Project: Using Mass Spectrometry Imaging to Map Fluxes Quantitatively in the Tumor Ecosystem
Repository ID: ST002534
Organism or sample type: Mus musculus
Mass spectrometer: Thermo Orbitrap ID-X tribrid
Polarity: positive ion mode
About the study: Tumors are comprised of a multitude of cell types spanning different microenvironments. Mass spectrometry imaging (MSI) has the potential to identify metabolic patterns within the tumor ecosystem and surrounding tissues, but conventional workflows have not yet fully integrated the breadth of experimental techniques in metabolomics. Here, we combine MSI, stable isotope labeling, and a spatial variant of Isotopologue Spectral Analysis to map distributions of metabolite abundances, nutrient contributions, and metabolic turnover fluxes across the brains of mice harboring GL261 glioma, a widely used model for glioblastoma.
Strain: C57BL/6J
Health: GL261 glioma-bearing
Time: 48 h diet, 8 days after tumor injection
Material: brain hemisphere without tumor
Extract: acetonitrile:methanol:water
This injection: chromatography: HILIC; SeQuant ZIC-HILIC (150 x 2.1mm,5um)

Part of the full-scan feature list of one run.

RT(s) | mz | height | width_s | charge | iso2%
334 | 166.053 | 2.6e4 | 11 | - | -
334 | 322.107 | 2.1e4 | 7 | - | -
334 | 332.089 | 1.9e4 | 5 | - | -
334 | 105.954 | 1.3e4 | 9 | - | -
334 | 318.025 | 1.2e4 | 11 | - | -
334 | 302.995 | 1.2e4 | 9 | - | -
334 | 373.038 | 1.2e4 | 11 | - | -
334 | 296.043 | 1.1e4 | 11 | - | -
334 | 453.994 | 1.1e4 | 11 | - | -
334 | 263.003 | 1.0e4 | 13 | - | -
334 | 318.140 | 8.8e3 | 7 | - | -
334 | 311.101 | 8.2e3 | 26 | - | -
334 | 375.021 | 8.1e3 | 11 | - | -
334 | 192.050 | 7.7e3 | 11 | - | -
334 | 339.983 | 5.8e3 | 11 | - | -
334 | 99.055 | 5.6e3 | 7 | - | -
334 | 325.117 | 5.6e3 | 7 | - | -
334 | 427.378 | 5.1e3 | 22 | - | -
334 | 324.845 | 4.6e3 | 7 | - | -
334 | 163.133 | 3.6e3 | 22 | - | -
336 | 268.104 | 6.9e4 | 13 | 1 | -
336 | 380.972 | 3.5e4 | 14 | - | -
336 | 383.039 | 3.0e4 | 9 | - | -
336 | 199.021 | 2.6e4 | 13 | - | -
336 | 376.017 | 2.6e4 | 13 | - | -
336 | 273.121 | 2.0e4 | 11 | - | -
336 | 375.053 | 1.8e4 | 13 | - | -
336 | 276.999 | 1.7e4 | 9 | - | -
336 | 229.118 | 1.1e4 | 30 | - | -
336 | 204.123 | 8.6e3 | 11 | - | -
336 | 93.045 | 7.6e3 | 11 | - | -
336 | 103.075 | 7.6e3 | 26 | - | -
336 | 351.056 | 7.5e3 | 9 | - | -
336 | 454.119 | 7.4e3 | 7 | - | -
336 | 95.013 | 7.1e3 | 7 | - | -
336 | 198.953 | 5.7e3 | 17 | - | -
336 | 74.096 | 5.6e3 | 20 | - | -
336 | 154.086 | 4.7e3 | 24 | - | -
336 | 126.055 | 4.7e3 | 15 | - | -
336 | 210.133 | 3.3e3 | 24 | - | -
336 | 116.037 | 3.2e3 | 19 | - | -
337 | 118.086 | 6.7e4 | 11 | 1 | -
337 | 217.155 | 3.4e4 | 11 | - | -
337 | 176.092 | 3.4e4 | 11 | - | -
337 | 103.956 | 3.0e4 | 9 | - | -
337 | 138.091 | 1.8e4 | 22 | - | -
337 | 176.971 | 1.6e4 | 26 | - | -
337 | 100.076 | 1.5e4 | 13 | - | -
337 | 132.102 | 1.4e4 | 39 | - | -
337 | 280.103 | 1.3e4 | 9 | - | -
337 | 121.086 | 1.2e4 | 13 | - | -
337 | 261.058 | 1.1e4 | 20 | - | -
337 | 189.123 | 9.7e3 | 19 | - | -
337 | 298.040 | 9.2e3 | 9 | - | -
337 | 354.976 | 8.1e3 | 7 | - | -
337 | 236.938 | 7.9e3 | 19 | - | -
337 | 214.995 | 6.4e3 | 9 | - | -
337 | 145.979 | 6.2e3 | 13 | - | -
337 | 212.897 | 6.0e3 | 14 | - | -
337 | 281.013 | 5.9e3 | 11 | - | -
337 | 166.086 | 5.5e3 | 19 | - | -
337 | 148.096 | 3.6e3 | 11 | - | -
337 | 128.071 | 3.4e3 | 21 | - | -
337 | 332.185 | 3.1e3 | 15 | - | -
339 | 146.979 | 6.4e4 | 18 | - | -
339 | 234.077 | 5.9e4 | 24 | 1 | -
339 | 127.073 | 4.9e4 | 28 | - | -
339 | 308.091 | 2.2e4 | 26 | - | -
339 | 105.074 | 1.8e4 | 9 | - | -
339 | 190.090 | 1.6e4 | 13 | - | -
339 | 246.145 | 1.5e4 | 11 | - | -
339 | 458.950 | 1.5e4 | 13 | - | -
339 | 313.108 | 1.4e4 | 26 | - | -
339 | 219.995 | 1.4e4 | 14 | - | -
339 | 248.152 | 1.2e4 | 11 | - | -
339 | 191.094 | 1.1e4 | 11 | - | -
339 | 205.068 | 1.1e4 | 11 | - | -
339 | 145.134 | 1.0e4 | 56 | - | -
339 | 250.051 | 9.1e3 | 20 | - | -
339 | 371.113 | 8.9e3 | 7 | - | -
339 | 123.080 | 8.5e3 | 21 | - | -
339 | 88.076 | 7.7e3 | 19 | - | -
339 | 291.069 | 7.6e3 | 15 | - | -
339 | 240.142 | 6.9e3 | 18 | - | -
339 | 70.065 | 6.5e3 | 11 | - | -
339 | 143.082 | 6.2e3 | 7 | - | -
339 | 310.097 | 5.5e3 | 24 | - | -
339 | 192.097 | 5.4e3 | 11 | - | -
339 | 206.153 | 5.0e3 | 11 | - | -
339 | 200.128 | 4.9e3 | 11 | - | -
339 | 109.076 | 4.4e3 | 17 | - | -
339 | 257.149 | 4.4e3 | 22 | - | -
339 | 315.114 | 3.4e3 | 24 | - | -
339 | 193.143 | 3.4e3 | 19 | - | -
339 | 110.060 | 3.2e3 | 21 | - | -
339 | 77.013 | 2.7e3 | 13 | - | -
341 | 123.055 | 6.2e4 | 40 | - | -
341 | 277.089 | 3.5e4 | 9 | - | -
341 | 190.107 | 3.3e4 | 26 | - | -
341 | 130.159 | 2.3e4 | 31 | - | -
341 | 189.087 | 2.3e4 | 11 | - | -
341 | 221.003 | 1.8e4 | 18 | - | -
341 | 130.050 | 1.2e4 | 18 | - | -
341 | 175.106 | 1.2e4 | 13 | - | -
341 | 112.076 | 1.1e4 | 11 | - | -
341 | 180.065 | 1.1e4 | 7 | - | -
341 | 761.588 | 1.0e4 | 22 | - | -
341 | 357.213 | 1.0e4 | 16 | - | -
341 | 188.070 | 9.3e3 | 24 | - | -
341 | 72.081 | 8.9e3 | 13 | - | -
341 | 133.063 | 8.8e3 | 21 | - | -
341 | 86.096 | 8.1e3 | 15 | - | -
341 | 99.055 | 7.5e3 | 9 | - | -
341 | 172.097 | 4.9e3 | 11 | - | -
341 | 290.100 | 4.2e3 | 11 | - | -
341 | 193.133 | 3.9e3 | 19 | - | -
341 | 166.072 | 3.6e3 | 19 | - | -
341 | 162.076 | 3.5e3 | 9 | - | -
341 | 154.123 | 3.4e3 | 21 | - | -
341 | 115.069 | 3.2e3 | 15 | - | -
341 | 313.175 | 2.8e3 | 17 | - | -
343 | 265.085 | 6.4e4 | 11 | - | -
343 | 292.141 | 5.9e4 | 11 | - | -
343 | 290.135 | 5.6e4 | 11 | - | -
343 | 291.138 | 5.6e4 | 11 | - | -
343 | 267.092 | 4.9e4 | 11 | - | -
343 | 293.145 | 4.2e4 | 11 | - | -
343 | 268.095 | 2.5e4 | 11 | - | -
343 | 294.148 | 2.5e4 | 11 | - | -
343 | 202.180 | 2.1e4 | 114 | - | -
343 | 266.089 | 2.0e4 | 11 | - | -
343 | 295.151 | 1.7e4 | 11 | 1 | -
343 | 203.085 | 1.6e4 | 52 | - | -
343 | 198.076 | 1.5e4 | 13 | - | -
343 | 365.174 | 1.3e4 | 11 | - | -
343 | 270.102 | 1.2e4 | 9 | - | -
343 | 269.099 | 1.1e4 | 9 | - | -
343 | 132.066 | 1.1e4 | 9 | - | -
343 | 90.055 | 7.7e3 | 20 | - | -
343 | 225.098 | 7.5e3 | 8 | - | -
343 | 84.081 | 7.4e3 | 9 | - | -
343 | 160.097 | 6.1e3 | 15 | - | -
343 | 234.073 | 5.9e3 | 19 | - | -
343 | 220.081 | 5.6e3 | 11 | - | -
343 | 236.977 | 4.7e3 | 9 | - | -
343 | 211.088 | 4.2e3 | 9 | - | -
343 | 127.123 | 3.5e3 | 10 | - | -
343 | 423.182 | 2.7e3 | 15 | - | -
345 | 105.045 | 4.0e4 | 28 | - | -
345 | 574.095 | 2.4e4 | 8 | - | -
345 | 112.051 | 2.3e4 | 28 | - | -
345 | 259.045 | 2.0e4 | 10 | - | -
345 | 117.066 | 1.8e4 | 8 | - | -
345 | 579.112 | 1.8e4 | 10 | 1 | -
345 | 176.128 | 1.7e4 | 8 | - | -
345 | 213.073 | 1.3e4 | 15 | - | -
345 | 106.053 | 1.1e4 | 28 | - | -
345 | 389.104 | 8.6e3 | 10 | - | -
345 | 267.087 | 8.4e3 | 15 | - | -
345 | 89.060 | 7.1e3 | 21 | - | -
345 | 123.100 | 7.0e3 | 13 | - | -
345 | 226.180 | 6.7e3 | 28 | - | -
345 | 131.118 | 6.7e3 | 15 | - | -
345 | 314.123 | 6.0e3 | 8 | - | -
345 | 584.128 | 5.6e3 | 10 | - | -
345 | 111.055 | 5.4e3 | 20 | - | -
345 | 286.139 | 4.7e3 | 11 | - | -
345 | 168.069 | 4.0e3 | 21 | - | -
345 | 138.055 | 3.9e3 | 19 | - | -
345 | 394.332 | 3.8e3 | 11 | - | -
345 | 416.028 | 3.4e3 | 8 | - | -
345 | 365.207 | 3.1e3 | 10 | - | -
345 | 113.071 | 2.8e3 | 17 | - | -
345 | 456.882 | 2.5e3 | 13 | - | -
347 | 126.066 | 1.2e4 | 10 | - | -
347 | 265.080 | 1.1e4 | 15 | - | -
347 | 203.139 | 9.8e3 | 17 | - | -
347 | 93.045 | 9.6e3 | 9 | - | -
347 | 474.894 | 5.7e3 | 10 | - | -
347 | 152.071 | 4.9e3 | 24 | - | -
347 | 391.111 | 3.8e3 | 8 | - | -
347 | 159.113 | 3.6e3 | 15 | - | -
347 | 156.077 | 3.2e3 | 10 | - | -
349 | 271.101 | 2.6e4 | 15 | - | -
349 | 247.129 | 1.5e4 | 12 | - | -
349 | 188.102 | 1.1e4 | 8 | - | -
349 | 189.105 | 8.2e3 | 8 | - | -
349 | 469.938 | 6.9e3 | 11 | 1 | -
349 | 263.074 | 5.5e3 | 12 | - | -
349 | 175.071 | 5.0e3 | 13 | - | -
349 | 368.122 | 5.0e3 | 8 | - | -
349 | 176.074 | 3.7e3 | 8 | - | -
351 | 406.132 | 9.9e3 | 10 | - | -
351 | 269.094 | 9.5e3 | 13 | - | -
351 | 134.081 | 8.5e3 | 8 | - | -
351 | 266.084 | 7.9e3 | 15 | - | -
351 | 268.090 | 7.9e3 | 17 | - | -
351 | 270.097 | 6.9e3 | 13 | - | -
351 | 391.960 | 5.0e3 | 21 | - | -
351 | 651.567 | 3.8e3 | 15 | - | -
